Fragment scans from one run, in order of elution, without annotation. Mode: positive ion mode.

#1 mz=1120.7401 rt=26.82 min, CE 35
1093.840 = 100; 989.909 = 97; 878.069 = 92; 1077.504 = 92; 810.347 = 82; 1010.474 = 82; 643.405 = 62; 948.596 = 52; 958.313 = 50; 889.952 = 44; 778.015 = 40; 789.844 = 37; 964.317 = 35; 912.480 = 32; 878.880 = 31; 798.825 = 26; 796.283 = 26; 616.445 = 25; 879.589 = 25; 795.013 = 24; 747.611 = 23; 913.217 = 21

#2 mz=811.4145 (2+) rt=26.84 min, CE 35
736.620 = 100; 680.132 = 52; 737.502 = 24; 788.369 = 23; 1164.629 = 15; 680.981 = 14; 1165.559 = 13; 666.165 = 13; 723.168 = 8; 722.446 = 7; 793.366 = 7; 1222.651 = 6; 1065.537 = 6; 1221.570 = 6; 794.066 = 5; 1066.612 = 5; 728.204 = 5; 1166.615 = 4; 995.424 = 4; 801.829 = 4; 994.318 = 3; 1223.664 = 3

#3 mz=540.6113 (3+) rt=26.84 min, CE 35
736.301 = 100; 502.794 = 20; 509.031 = 12; 482.290 = 11; 461.119 = 10; 369.313 = 8; 509.667 = 8; 463.131 = 7; 523.248 = 6; 522.302 = 6; 409.373 = 6; 289.087 = 4; 429.628 = 2

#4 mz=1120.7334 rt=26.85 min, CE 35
1093.558 = 100; 811.429 = 80; 964.713 = 72; 989.976 = 62; 890.157 = 62; 879.471 = 55; 737.446 = 47; 883.454 = 46; 1007.713 = 45; 1010.603 = 45; 1063.568 = 44; 875.678 = 41; 994.673 = 39; 1064.898 = 37; 1102.841 = 37; 814.272 = 36; 801.018 = 33; 635.449 = 32; 894.438 = 29; 638.307 = 28; 674.368 = 28; 604.565 = 27

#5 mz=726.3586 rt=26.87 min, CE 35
596.648 = 100; 627.468 = 81; 531.094 = 33; 618.569 = 31; 704.145 = 28; 414.303 = 27; 682.155 = 26; 628.272 = 26; 371.198 = 26; 394.194 = 25; 545.511 = 24; 575.505 = 20; 563.396 = 18; 652.418 = 15; 532.925 = 14; 658.630 = 12; 658.017 = 11; 609.303 = 11; 708.261 = 10; 387.474 = 8; 610.277 = 8; 441.960 = 8

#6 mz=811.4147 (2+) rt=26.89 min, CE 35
736.610 = 100; 679.821 = 25; 680.481 = 24; 1164.505 = 17; 737.476 = 17; 666.172 = 11; 722.683 = 11; 788.584 = 11; 1165.635 = 11; 793.569 = 10; 787.881 = 9; 1065.459 = 7; 1221.629 = 6; 1222.592 = 5; 727.632 = 5; 801.759 = 5; 1066.563 = 4; 994.389 = 3; 723.529 = 3; 995.382 = 3; 792.722 = 2; 1166.562 = 2

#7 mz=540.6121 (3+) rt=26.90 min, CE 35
736.181 = 100; 491.347 = 64; 485.530 = 34; 384.129 = 28; 440.776 = 21; 449.203 = 19; 746.143 = 18; 239.285 = 14; 522.316 = 14; 670.780 = 13; 469.101 = 12; 327.225 = 11; 523.371 = 11; 309.090 = 11; 455.185 = 10; 394.413 = 10; 245.246 = 9; 302.141 = 9; 559.158 = 8; 471.910 = 8; 469.792 = 8; 463.383 = 6

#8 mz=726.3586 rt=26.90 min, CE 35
596.503 = 100; 707.698 = 86; 627.380 = 78; 553.744 = 68; 673.858 = 67; 563.350 = 62; 708.336 = 61; 515.478 = 57; 613.195 = 47; 528.048 = 40; 609.380 = 39; 425.463 = 33; 651.599 = 32; 499.945 = 31; 661.513 = 30; 262.187 = 27; 614.725 = 25; 628.357 = 22; 471.816 = 21; 505.184 = 19; 416.091 = 18; 647.863 = 18

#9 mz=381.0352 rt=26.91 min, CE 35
312.979 = 100; 311.997 = 32; 336.161 = 1

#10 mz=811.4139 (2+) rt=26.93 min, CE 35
736.634 = 100; 680.093 = 50; 788.154 = 20; 737.510 = 16; 1164.550 = 15; 666.123 = 14; 793.320 = 9; 1165.647 = 9; 680.982 = 9; 723.127 = 8; 801.994 = 7; 1065.460 = 6; 722.435 = 5; 1221.578 = 5; 994.391 = 4; 1222.618 = 4; 789.009 = 3; 1066.537 = 3; 794.063 = 3; 1166.644 = 3; 308.244 = 3; 727.746 = 3

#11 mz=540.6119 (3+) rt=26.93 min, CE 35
736.329 = 100; 736.944 = 88; 491.527 = 14; 680.162 = 13; 523.259 = 13; 995.678 = 13; 483.426 = 13; 497.702 = 13; 509.834 = 11; 475.681 = 7; 1222.398 = 7; 555.790 = 7; 443.516 = 6; 428.943 = 5; 492.371 = 4; 519.922 = 4; 571.433 = 4; 681.243 = 4; 184.340 = 4; 328.196 = 4; 513.090 = 4; 967.772 = 3

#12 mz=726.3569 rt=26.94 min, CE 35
628.496 = 100; 627.757 = 89; 690.692 = 50; 639.559 = 47; 707.506 = 35; 563.295 = 35; 564.100 = 34; 609.313 = 31; 604.787 = 25; 690.057 = 21; 596.544 = 21; 557.300 = 20; 668.339 = 20; 528.426 = 19; 572.344 = 15; 680.396 = 14; 694.443 = 13; 354.318 = 13; 513.604 = 13; 595.929 = 13; 661.926 = 12; 573.752 = 12

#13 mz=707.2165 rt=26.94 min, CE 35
207.181 = 100; 369.136 = 56; 351.216 = 22; 355.220 = 21; 595.607 = 15; 339.261 = 14; 544.256 = 13; 545.056 = 13; 670.911 = 12; 421.066 = 10; 439.161 = 8; 509.285 = 8; 333.178 = 5; 255.096 = 5; 341.132 = 5; 480.873 = 5; 608.316 = 5; 495.192 = 4; 625.921 = 4; 688.647 = 4; 698.136 = 3; 305.055 = 3

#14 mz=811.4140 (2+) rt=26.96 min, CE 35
736.639 = 100; 680.552 = 42; 679.845 = 26; 737.492 = 19; 1164.606 = 19; 788.128 = 18; 722.592 = 14; 666.081 = 12; 1165.571 = 12; 1065.581 = 8; 1221.704 = 8; 794.107 = 7; 788.953 = 6; 728.175 = 6; 793.191 = 6; 1066.609 = 5; 1222.689 = 5; 801.628 = 5; 1166.663 = 5; 723.414 = 4; 666.984 = 3; 994.398 = 3

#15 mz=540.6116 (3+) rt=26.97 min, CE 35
736.540 = 100; 491.229 = 13; 680.087 = 7; 627.112 = 5; 1038.601 = 4; 522.254 = 4; 497.469 = 4; 488.989 = 4; 808.338 = 4; 262.212 = 3; 328.126 = 3; 728.481 = 3; 626.209 = 3; 737.523 = 3; 456.108 = 3; 239.065 = 3; 666.508 = 3; 493.770 = 2; 525.485 = 2; 738.181 = 2; 1065.119 = 2; 524.477 = 2

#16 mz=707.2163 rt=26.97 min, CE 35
207.122 = 100; 369.153 = 52; 595.497 = 28; 351.028 = 26; 544.969 = 15; 688.739 = 14; 339.170 = 11; 355.126 = 10; 562.932 = 10; 391.032 = 8; 689.533 = 8; 292.805 = 7; 341.207 = 7; 459.046 = 6; 527.278 = 5; 670.722 = 5; 479.050 = 5; 653.254 = 5; 635.075 = 4; 423.267 = 4; 526.492 = 4; 221.252 = 4

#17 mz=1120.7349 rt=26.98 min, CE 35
1093.515 = 100; 990.004 = 91; 1007.791 = 40; 654.297 = 37; 878.174 = 35; 1010.603 = 34; 964.497 = 32; 1009.931 = 27; 1002.484 = 26; 380.065 = 24; 743.465 = 22; 566.299 = 20; 765.951 = 17; 796.239 = 16; 778.872 = 14; 609.213 = 14; 1088.768 = 13; 761.246 = 12; 944.418 = 12; 738.270 = 11; 957.712 = 9; 863.683 = 8

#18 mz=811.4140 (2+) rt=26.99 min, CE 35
736.633 = 100; 680.505 = 28; 679.814 = 26; 737.456 = 20; 788.572 = 14; 1165.626 = 12; 1164.632 = 11; 787.883 = 11; 666.540 = 8; 793.230 = 8; 723.113 = 8; 722.409 = 7; 665.887 = 7; 1065.456 = 6; 1221.569 = 6; 1222.558 = 6; 793.893 = 5; 802.205 = 5; 1066.564 = 4; 727.654 = 4; 994.449 = 4; 1166.718 = 3

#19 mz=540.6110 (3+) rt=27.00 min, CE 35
404.754 = 100; 443.151 = 59; 808.554 = 59; 315.482 = 56; 524.611 = 55; 429.449 = 53; 522.753 = 49; 251.171 = 38; 736.566 = 33; 420.414 = 33; 411.357 = 23; 450.602 = 19; 445.390 = 18; 406.386 = 15; 368.992 = 15; 363.241 = 15; 196.212 = 9; 280.492 = 9; 513.400 = 8; 378.647 = 8; 412.280 = 8

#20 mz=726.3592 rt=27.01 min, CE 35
708.227 = 100; 701.981 = 80; 627.399 = 41; 716.675 = 35; 393.322 = 32; 525.887 = 29; 690.296 = 27; 664.350 = 21; 464.338 = 19; 609.588 = 18; 563.769 = 17; 357.333 = 17; 540.485 = 16; 575.323 = 15; 333.171 = 13; 640.277 = 12; 548.518 = 12; 564.484 = 11; 685.657 = 11; 613.610 = 9; 340.241 = 7; 595.782 = 7

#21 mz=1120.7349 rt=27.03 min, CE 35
1067.624 = 100; 1007.778 = 93; 1093.885 = 83; 890.024 = 80; 778.114 = 43; 877.921 = 34; 989.652 = 32; 1010.491 = 28; 922.178 = 27; 567.094 = 22; 747.673 = 21; 1066.579 = 20; 815.637 = 18; 864.048 = 16; 940.459 = 16; 798.901 = 15; 536.379 = 14; 1063.049 = 14; 994.277 = 13; 958.050 = 12; 445.505 = 12; 1090.104 = 11

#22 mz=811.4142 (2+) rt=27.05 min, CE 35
736.643 = 100; 680.156 = 53; 737.448 = 33; 1165.539 = 19; 1164.526 = 17; 666.228 = 15; 788.517 = 15; 722.685 = 15; 680.969 = 10; 793.782 = 9; 1065.506 = 7; 1166.559 = 6; 1222.573 = 6; 1066.518 = 5; 727.742 = 5; 1221.564 = 4; 787.891 = 4; 995.540 = 4; 667.087 = 4; 723.547 = 3; 801.683 = 3; 994.458 = 3

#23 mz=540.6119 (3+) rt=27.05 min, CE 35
736.740 = 100; 491.597 = 19; 508.834 = 13; 443.348 = 10; 505.890 = 10; 680.610 = 9; 429.344 = 8; 264.143 = 8; 379.242 = 7; 386.232 = 6; 476.740 = 5; 340.826 = 5; 519.327 = 5; 555.436 = 5; 393.268 = 4; 467.035 = 4; 1164.422 = 3; 522.877 = 3; 525.976 = 3; 1066.077 = 3; 505.016 = 3; 513.073 = 3

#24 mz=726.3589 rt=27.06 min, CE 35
707.688 = 100; 609.309 = 78; 543.308 = 52; 694.358 = 40; 644.446 = 39; 533.042 = 38; 546.358 = 34; 690.049 = 34; 613.346 = 31; 628.078 = 28; 651.611 = 24; 401.132 = 24; 708.574 = 22; 627.400 = 21; 548.670 = 20; 541.737 = 20; 333.327 = 19; 622.256 = 18; 536.754 = 18; 516.401 = 18; 618.437 = 18; 634.078 = 18

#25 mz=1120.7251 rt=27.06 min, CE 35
1007.886 = 100; 863.522 = 77; 994.642 = 64; 778.237 = 55; 654.578 = 50; 1010.739 = 50; 784.236 = 40; 890.187 = 39; 949.893 = 38; 878.121 = 37; 967.072 = 37; 640.237 = 37; 990.183 = 36; 747.798 = 32; 851.584 = 29; 1093.663 = 24; 879.136 = 19; 1056.460 = 16; 619.910 = 15; 930.732 = 14; 1062.510 = 14; 835.540 = 13

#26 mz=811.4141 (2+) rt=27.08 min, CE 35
736.609 = 100; 680.108 = 56; 737.456 = 22; 788.190 = 19; 1164.529 = 16; 722.708 = 15; 666.110 = 14; 793.633 = 12; 1165.607 = 12; 680.982 = 11; 1065.537 = 8; 801.735 = 7; 1222.556 = 6; 1221.564 = 6; 727.998 = 5; 994.468 = 4; 1066.512 = 4; 1166.594 = 4; 723.692 = 3; 788.991 = 3; 308.221 = 3; 792.758 = 3

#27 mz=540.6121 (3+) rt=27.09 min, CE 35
736.712 = 100; 443.321 = 61; 497.576 = 45; 327.152 = 35; 566.467 = 26; 522.404 = 19; 432.544 = 14; 588.579 = 14; 428.927 = 13; 523.440 = 13; 328.160 = 12; 472.006 = 10; 310.171 = 8; 491.875 = 7; 388.904 = 7; 182.356 = 7; 663.674 = 7; 378.291 = 4

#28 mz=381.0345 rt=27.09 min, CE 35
312.992 = 100; 312.004 = 31

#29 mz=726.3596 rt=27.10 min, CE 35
707.560 = 100; 708.301 = 55; 680.042 = 53; 628.550 = 50; 623.343 = 47; 371.286 = 34; 609.281 = 29; 662.122 = 28; 612.988 = 28; 554.441 = 27; 580.563 = 27; 385.439 = 26; 610.046 = 26; 614.356 = 23; 710.950 = 23; 396.456 = 20; 486.427 = 20; 391.119 = 17; 627.844 = 16; 648.226 = 15; 698.441 = 15; 480.935 = 15

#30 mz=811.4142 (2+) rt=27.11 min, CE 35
737.064 = 100; 736.408 = 94; 680.113 = 74; 788.093 = 28; 1164.579 = 26; 666.173 = 23; 1165.578 = 19; 722.641 = 18; 680.880 = 15; 793.602 = 12; 1065.485 = 11; 788.940 = 8; 1221.560 = 8; 994.513 = 8; 1222.522 = 8; 1066.500 = 7; 728.103 = 6; 801.829 = 6; 1166.597 = 5; 681.525 = 4; 308.232 = 4; 723.544 = 4

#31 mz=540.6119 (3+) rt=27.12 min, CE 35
736.426 = 100; 522.972 = 45; 737.175 = 43; 497.604 = 34; 440.964 = 19; 1066.494 = 17; 967.657 = 15; 171.922 = 14; 470.156 = 14; 326.233 = 13; 482.999 = 12; 331.124 = 11; 443.315 = 11; 409.488 = 10; 495.195 = 9; 739.213 = 9; 513.196 = 8; 461.963 = 8; 524.569 = 8; 336.280 = 8; 491.457 = 8; 683.792 = 7

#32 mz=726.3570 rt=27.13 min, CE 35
708.504 = 100; 627.232 = 80; 609.518 = 53; 628.328 = 39; 431.449 = 31; 685.211 = 31; 413.329 = 27; 563.558 = 24; 565.619 = 23; 622.437 = 18; 610.657 = 18; 670.760 = 18; 579.484 = 17; 596.157 = 17; 604.517 = 14; 680.418 = 14; 614.805 = 13; 707.585 = 11; 486.369 = 10; 556.751 = 10; 347.140 = 9; 449.888 = 8

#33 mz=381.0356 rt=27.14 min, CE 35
312.988 = 100; 312.000 = 32

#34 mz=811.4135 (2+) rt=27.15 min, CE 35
736.691 = 100; 680.120 = 39; 788.197 = 18; 737.543 = 17; 1164.584 = 14; 1165.610 = 13; 722.792 = 11; 666.142 = 11; 680.981 = 10; 793.635 = 9; 1222.646 = 6; 727.976 = 6; 788.930 = 6; 1221.596 = 5; 1065.481 = 4; 1066.537 = 4; 994.433 = 4; 671.535 = 3; 802.112 = 3; 723.523 = 3; 1166.663 = 3; 794.554 = 3

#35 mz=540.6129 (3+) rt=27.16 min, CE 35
593.237 = 100; 525.810 = 76; 680.133 = 45; 443.142 = 44; 327.246 = 44; 491.121 = 42; 523.452 = 40; 319.283 = 38; 522.293 = 37; 532.325 = 32; 505.999 = 32; 736.530 = 29; 447.419 = 25; 495.621 = 23; 793.401 = 21; 482.243 = 19; 310.057 = 17; 287.123 = 16; 340.989 = 15; 418.510 = 13; 513.609 = 13; 496.326 = 13

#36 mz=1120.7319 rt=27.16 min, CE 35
989.896 = 100; 1092.589 = 91; 1084.409 = 91; 1102.058 = 70; 948.700 = 62; 976.916 = 62; 1010.682 = 55; 582.235 = 53; 829.374 = 43; 994.786 = 39; 1077.887 = 37; 966.552 = 36; 645.978 = 35; 783.551 = 34; 784.956 = 33; 765.399 = 26; 455.239 = 26; 910.346 = 25; 1093.533 = 24; 1007.897 = 23; 529.248 = 22; 620.140 = 21

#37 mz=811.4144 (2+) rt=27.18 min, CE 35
736.730 = 100; 680.131 = 42; 737.515 = 19; 788.277 = 17; 681.057 = 14; 722.813 = 13; 1164.619 = 12; 666.226 = 12; 1165.583 = 11; 1222.565 = 7; 1221.572 = 6; 1065.553 = 6; 723.574 = 5; 1066.497 = 5; 727.768 = 5; 788.980 = 4; 794.116 = 4; 793.480 = 4; 1166.642 = 3; 801.770 = 3; 666.995 = 3; 995.489 = 3

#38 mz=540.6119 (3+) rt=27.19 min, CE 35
497.682 = 100; 736.520 = 79; 314.056 = 71; 317.515 = 63; 443.246 = 57; 403.270 = 55; 382.838 = 49; 407.450 = 46; 386.247 = 45; 522.066 = 44; 333.545 = 42; 1221.470 = 40; 310.204 = 36; 408.440 = 31; 450.041 = 24; 429.285 = 20; 441.304 = 19; 491.384 = 14; 327.332 = 12; 523.517 = 8

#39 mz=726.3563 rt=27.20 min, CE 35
609.275 = 100; 627.481 = 76; 708.046 = 56; 622.646 = 38; 278.234 = 23; 563.222 = 22; 324.201 = 19; 613.473 = 19; 668.891 = 19; 709.052 = 18; 596.311 = 18; 574.808 = 17; 534.204 = 17; 333.291 = 16; 631.302 = 15; 375.302 = 14; 580.350 = 13; 600.728 = 13; 545.427 = 12; 628.295 = 9; 681.726 = 9; 585.001 = 8

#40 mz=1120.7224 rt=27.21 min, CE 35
990.195 = 100; 1093.601 = 96; 835.262 = 92; 812.472 = 63; 811.087 = 58; 1007.816 = 57; 974.024 = 53; 544.361 = 49; 884.933 = 48; 878.521 = 46; 678.162 = 45; 950.411 = 44; 879.457 = 43; 966.456 = 37; 1062.620 = 29; 819.243 = 29; 992.726 = 25; 1041.528 = 21; 1009.474 = 20; 890.553 = 18; 1084.561 = 16; 670.651 = 15

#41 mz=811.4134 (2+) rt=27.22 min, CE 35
736.647 = 100; 680.099 = 45; 737.447 = 26; 788.171 = 21; 1164.592 = 13; 722.698 = 13; 1165.570 = 13; 666.090 = 11; 680.987 = 9; 793.885 = 7; 1065.487 = 7; 1066.493 = 6; 1222.607 = 6; 801.678 = 6; 793.125 = 6; 994.456 = 5; 1166.499 = 5; 1221.664 = 5; 788.988 = 4; 728.518 = 3; 723.692 = 3; 727.767 = 3

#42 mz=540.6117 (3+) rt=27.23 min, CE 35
523.518 = 100; 300.387 = 92; 433.116 = 76; 504.195 = 72; 736.331 = 70; 458.030 = 70; 429.511 = 52; 283.987 = 40; 492.193 = 35; 512.439 = 30; 707.623 = 29; 452.303 = 23; 431.143 = 22; 409.052 = 17; 480.654 = 16; 239.325 = 12; 511.388 = 10; 479.702 = 10; 438.145 = 8

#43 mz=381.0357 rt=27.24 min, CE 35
313.053 = 100; 312.042 = 38

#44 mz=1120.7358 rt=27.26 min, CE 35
1093.547 = 100; 1102.486 = 59; 989.976 = 57; 1007.601 = 35; 889.991 = 34; 964.737 = 32; 948.224 = 29; 994.666 = 26; 949.636 = 26; 671.917 = 25; 1022.641 = 25; 787.261 = 24; 1010.644 = 23; 564.464 = 22; 1036.713 = 21; 783.134 = 17; 765.643 = 17; 1094.342 = 17; 607.632 = 17; 1059.492 = 16; 835.505 = 16; 1078.711 = 12

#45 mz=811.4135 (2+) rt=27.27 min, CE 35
736.651 = 100; 680.476 = 29; 737.462 = 26; 679.874 = 23; 722.726 = 15; 788.171 = 15; 1165.562 = 13; 1164.555 = 12; 666.144 = 10; 793.292 = 8; 728.151 = 7; 1065.509 = 5; 801.716 = 5; 1221.615 = 5; 1066.603 = 5; 1166.520 = 4; 1222.588 = 4; 666.979 = 4; 794.107 = 4; 788.910 = 4; 994.458 = 4; 995.483 = 3

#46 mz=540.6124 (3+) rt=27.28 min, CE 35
523.435 = 100; 443.228 = 89; 736.424 = 72; 509.650 = 69; 428.588 = 62; 393.255 = 60; 377.238 = 30; 484.972 = 27; 301.357 = 24; 204.240 = 23; 307.228 = 22; 310.993 = 21; 504.360 = 21; 292.174 = 19; 494.709 = 19; 498.666 = 15; 383.230 = 14; 378.361 = 12; 184.035 = 7

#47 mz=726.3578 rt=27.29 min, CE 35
633.757 = 100; 627.357 = 74; 548.930 = 71; 609.210 = 62; 559.320 = 52; 596.510 = 52; 613.985 = 46; 690.513 = 44; 468.321 = 34; 708.156 = 32; 628.419 = 29; 574.519 = 27; 340.243 = 26; 652.549 = 25; 619.196 = 24; 613.220 = 18; 564.511 = 16; 707.214 = 16; 653.171 = 15; 469.087 = 12; 709.990 = 12; 303.225 = 12

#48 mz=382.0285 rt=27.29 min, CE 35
313.910 = 100

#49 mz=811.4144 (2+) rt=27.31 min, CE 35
736.991 = 100; 736.304 = 83; 680.063 = 73; 788.116 = 28; 1164.507 = 24; 666.144 = 21; 722.777 = 17; 1165.604 = 15; 793.393 = 15; 1221.608 = 11; 801.687 = 11; 1065.566 = 11; 680.984 = 9; 1066.514 = 8; 727.729 = 7; 1222.665 = 7; 794.297 = 6; 994.394 = 6; 737.933 = 5; 789.040 = 5; 1166.548 = 5; 456.318 = 4

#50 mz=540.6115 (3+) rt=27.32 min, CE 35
736.378 = 100; 443.266 = 88; 405.162 = 84; 521.743 = 78; 483.064 = 67; 524.891 = 50; 523.168 = 49; 496.161 = 45; 327.229 = 40; 811.541 = 24; 449.989 = 18; 366.357 = 17; 354.390 = 16; 459.492 = 15; 256.148 = 13; 259.231 = 12; 918.557 = 10; 441.345 = 6

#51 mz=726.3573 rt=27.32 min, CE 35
602.390 = 100; 627.558 = 73; 708.285 = 55; 613.462 = 48; 333.356 = 40; 631.857 = 34; 285.287 = 29; 698.879 = 28; 599.942 = 27; 609.418 = 24; 670.501 = 20; 349.412 = 19; 578.402 = 19; 664.977 = 16; 332.165 = 15; 494.326 = 14; 676.271 = 14; 564.350 = 13; 666.375 = 13; 431.179 = 12; 577.426 = 10; 563.647 = 10

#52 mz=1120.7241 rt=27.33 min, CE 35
890.332 = 100; 765.921 = 94; 1011.132 = 93; 796.330 = 91; 1094.037 = 79; 989.378 = 65; 556.519 = 57; 1078.008 = 53; 1004.511 = 52; 728.510 = 49; 1093.185 = 48; 878.271 = 46; 1103.602 = 42; 882.505 = 39; 964.475 = 39; 897.650 = 39; 665.979 = 36; 811.454 = 35; 651.509 = 34; 932.476 = 32; 1007.638 = 27; 760.725 = 26

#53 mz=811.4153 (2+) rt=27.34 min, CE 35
736.718 = 100; 680.189 = 45; 737.463 = 31; 788.512 = 18; 1165.572 = 14; 722.775 = 12; 1164.510 = 12; 666.509 = 11; 681.088 = 9; 1222.534 = 8; 1066.529 = 7; 794.131 = 6; 793.200 = 6; 728.421 = 4; 1065.450 = 4; 1166.552 = 4; 723.574 = 4; 787.907 = 4; 1221.559 = 4; 802.055 = 4; 994.499 = 3; 665.752 = 3

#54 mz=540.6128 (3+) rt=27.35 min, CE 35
442.998 = 100; 459.193 = 85; 531.049 = 59; 582.727 = 45; 736.662 = 45; 379.452 = 44; 471.347 = 28; 527.447 = 27; 156.116 = 26; 482.900 = 24; 429.466 = 21; 512.069 = 20; 460.874 = 19; 403.192 = 17; 259.138 = 16; 419.303 = 11; 784.654 = 11; 522.156 = 10; 465.843 = 7; 232.433 = 5; 447.220 = 5; 512.996 = 4

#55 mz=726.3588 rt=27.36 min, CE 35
661.998 = 100; 613.726 = 95; 628.440 = 79; 609.183 = 73; 707.616 = 70; 419.763 = 69; 685.964 = 59; 302.697 = 57; 334.915 = 52; 708.399 = 44; 627.671 = 42; 596.496 = 39; 344.397 = 24; 653.379 = 23; 361.172 = 22; 313.311 = 15; 593.493 = 14; 679.983 = 13; 401.430 = 10; 239.156 = 7; 590.142 = 6; 397.199 = 6

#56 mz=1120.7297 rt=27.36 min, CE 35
989.920 = 100; 890.249 = 57; 1093.477 = 54; 994.753 = 45; 1007.772 = 35; 914.564 = 26; 911.460 = 21; 827.465 = 19; 1010.493 = 19; 811.205 = 19; 429.337 = 18; 765.474 = 15; 778.379 = 14; 395.118 = 14; 565.971 = 13; 611.495 = 12; 1095.289 = 12; 812.424 = 11; 870.233 = 11; 786.005 = 10; 770.517 = 10; 932.374 = 10

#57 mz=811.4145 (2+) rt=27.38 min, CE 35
736.591 = 100; 680.062 = 49; 788.056 = 18; 1164.598 = 17; 737.451 = 16; 1165.627 = 11; 680.988 = 8; 1065.527 = 8; 666.459 = 8; 665.834 = 7; 723.025 = 7; 722.400 = 7; 793.286 = 6; 1221.585 = 6; 1222.612 = 6; 789.000 = 6; 994.416 = 4; 794.047 = 4; 727.703 = 4; 801.481 = 4; 1166.594 = 3; 802.099 = 3

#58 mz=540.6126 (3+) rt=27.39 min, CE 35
443.227 = 100; 736.295 = 44; 429.086 = 41; 532.214 = 25; 474.902 = 18; 404.693 = 13; 359.315 = 11; 345.994 = 9; 626.076 = 9; 393.188 = 8; 459.565 = 7; 451.240 = 5; 499.602 = 5; 808.584 = 4; 305.237 = 4; 369.280 = 4; 417.219 = 3; 555.418 = 3; 438.082 = 3; 257.180 = 3; 449.356 = 3; 349.979 = 2

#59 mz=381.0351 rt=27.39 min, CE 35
313.052 = 100; 311.989 = 32

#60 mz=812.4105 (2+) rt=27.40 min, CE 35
737.183 = 100; 681.027 = 44; 738.010 = 35; 789.052 = 25; 680.220 = 16; 1166.576 = 14; 723.304 = 13; 667.071 = 12; 1165.583 = 11; 794.614 = 10; 802.721 = 7; 1067.487 = 5; 666.223 = 5; 1223.601 = 5; 1167.568 = 5; 793.796 = 4; 1066.518 = 4; 724.126 = 4; 1222.655 = 4; 728.290 = 3; 1164.572 = 3; 1224.550 = 3

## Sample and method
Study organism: Brassica oleracea var. capitata
Acquired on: LTQ-FT (Thermo Fisher Scientific)
Sample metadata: tissue: leaf; cultivar: Satsukiou; organism: Brassica oleracea var. capitata
Title: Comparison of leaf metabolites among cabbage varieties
